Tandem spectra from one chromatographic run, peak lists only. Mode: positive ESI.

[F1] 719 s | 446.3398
151.075 999
165.091 532
191.104 362
205.123 173
152.079 139
149.097 138
177.089 114
203.108 112
137.095 79
175.112 79
166.092 76
150.066 68
231.135 49
446.342 48
163.112 46
192.115 44
189.091 43
187.111 42
209.077 39
401.339 34
189.126 32
400.332 32
195.061 32
199.111 29
251.130 29
237.105 28
219.140 28
150.097 27

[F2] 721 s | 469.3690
469.363 999
187.035 63
187.144 43
311.124 38
159.120 30
208.063 30
347.214 28
321.275 27
167.026 26
306.137 25

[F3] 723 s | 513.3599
513.356 999
256.263 156
283.264 101
284.274 97
398.272 59
321.235 59
369.358 58
102.097 57
175.148 57
281.120 51
511.359 50

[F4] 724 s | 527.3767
397.270 999
527.372 726
398.275 243
397.227 152
137.067 72
181.085 69
155.009 66
143.093 66
399.274 59
525.367 58
513.343 58
149.092 54
95.084 51
177.120 50
118.977 49
189.976 47
194.054 47

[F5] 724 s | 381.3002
189.005 999
174.989 639
185.008 564
199.025 409
170.996 338
195.066 261
153.018 257
130.999 231
203.022 228
191.002 220
201.022 211
181.051 198
176.984 189
142.998 186
144.993 175
154.998 163
217.032 156
159.007 152
145.019 149
149.011 148
205.020 148
381.297 146
169.033 142
213.044 134
157.011 121
167.035 120
171.031 119
152.997 105

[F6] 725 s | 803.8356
244.128 999
245.132 160
381.297 118
485.357 117
147.076 107
443.270 99
341.236 94
359.243 76
703.410 74
213.161 69
442.336 67
590.324 67
270.176 66
443.331 65
339.184 62
227.100 57
599.388 56
228.133 55
591.317 54
801.552 53
134.093 53
185.078 53
369.254 52
315.164 52
704.404 49
497.364 48
316.179 48
502.267 48

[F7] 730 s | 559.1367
559.131 999
223.062 52
357.071 52
225.042 44
287.013 37
301.065 33
299.057 28
226.043 27
355.070 26
285.015 26
356.072 22
300.060 20
227.044 19
224.066 17
228.041 16
358.065 16
286.012 16
207.031 15
281.051 14
359.063 14
288.003 13
107.084 13
374.097 13
283.046 13
302.054 11
557.380 11
209.031 10
282.062 10

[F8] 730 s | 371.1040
285.008 999
299.059 465
268.979 364
266.998 261
287.008 194
286.010 143
300.062 128
167.052 122
281.050 106
283.030 106
303.019 92
355.068 64
225.043 63
268.001 62
284.028 56
265.022 56
149.048 47
301.050 45
278.969 41
209.084 40
169.031 35
151.023 34
149.029 31
282.994 31
250.962 30
269.955 29
269.987 28
288.005 27

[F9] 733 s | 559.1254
559.132 999
225.061 168
227.042 96
95.086 88
557.374 83
359.055 79
239.178 69
279.236 67
226.062 67
135.115 63
286.022 61
357.068 58
123.039 57
539.431 57
93.071 55
557.452 55
557.322 54
285.010 54
371.175 52
241.199 52
137.095 51
274.236 51
254.997 50
255.144 49
206.125 48
133.102 46
192.965 46

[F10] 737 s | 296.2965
296.294 999
283.031 185
267.002 139
225.044 129
265.026 87
86.097 56
281.054 56
119.088 54

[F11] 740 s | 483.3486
483.344 999
481.363 882
319.269 128
228.228 88
481.270 77
309.137 76
188.954 63
140.980 61
331.235 58
238.110 54
467.353 49
202.168 48
319.159 48

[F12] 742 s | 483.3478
483.343 999
481.364 363
319.260 234
481.300 49
165.091 39
187.069 35
256.259 32
283.261 32
392.078 29
223.094 26
157.092 25
295.149 25

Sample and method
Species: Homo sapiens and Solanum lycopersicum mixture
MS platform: maXis
Preparation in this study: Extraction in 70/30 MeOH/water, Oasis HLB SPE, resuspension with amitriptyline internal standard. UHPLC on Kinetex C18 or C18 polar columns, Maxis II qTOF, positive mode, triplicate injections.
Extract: 70/30 methanol/water, SPE Oasis HLB
Serum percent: 0
Material: mixture of human serum (NIST SRM 1950), human fecal extracts and tomato seedling extract
Study: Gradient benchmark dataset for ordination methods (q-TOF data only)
